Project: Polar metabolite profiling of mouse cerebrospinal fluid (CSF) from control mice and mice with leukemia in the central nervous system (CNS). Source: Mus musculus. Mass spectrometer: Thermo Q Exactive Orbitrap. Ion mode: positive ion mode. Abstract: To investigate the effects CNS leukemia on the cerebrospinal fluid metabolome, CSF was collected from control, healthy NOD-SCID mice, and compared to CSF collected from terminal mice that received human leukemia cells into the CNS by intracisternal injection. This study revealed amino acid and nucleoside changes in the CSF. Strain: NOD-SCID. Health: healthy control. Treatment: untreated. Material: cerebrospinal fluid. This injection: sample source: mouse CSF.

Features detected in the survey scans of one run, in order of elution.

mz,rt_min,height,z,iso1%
388.207,7.99,1.3e6,-,-
288.155,7.99,6.7e5,-,-
290.159,7.99,4.5e5,-,-
433.265,7.99,3.2e5,-,-
154.097,7.99,2.4e5,-,-
218.085,8.02,7.5e5,-,-
296.072,8.02,5.4e5,-,-
135.076,8.02,4.8e5,-,-
430.265,8.02,4.3e5,-,-
403.097,8.02,4.2e5,-,-
188.103,8.02,3.7e5,-,-
154.086,8.02,2.6e5,-,-
238.657,8.05,1.2e6,-,-
253.102,8.05,1.1e6,-,-
190.034,8.05,6.8e5,-,-
136.097,8.05,5.6e5,-,-
312.091,8.05,4.5e5,-,-
273.118,8.05,3.8e5,-,-
236.055,8.05,3.8e5,-,-
352.086,8.05,3.1e5,-,-
295.084,8.05,3.1e5,-,-
172.024,8.05,3.0e5,-,-
346.196,8.05,3.0e5,-,-
373.074,8.05,2.4e5,-,-
203.139,8.07,1.7e6,-,-
104.102,8.07,1.5e6,-,-
230.027,8.07,1.4e6,-,-
212.139,8.07,9.7e5,-,-
254.065,8.07,8.7e5,-,-
208.045,8.07,8.4e5,-,-
171.185,8.07,7.7e5,-,-
299.123,8.07,7.0e5,-,-
317.047,8.07,5.6e5,-,-
491.270,8.07,5.1e5,-,-
112.075,8.07,4.5e5,-,-
218.113,8.07,4.1e5,-,-
198.123,8.07,3.8e5,-,-
172.096,8.07,3.7e5,-,-
314.134,8.07,3.4e5,-,-
260.123,8.07,3.2e5,-,-
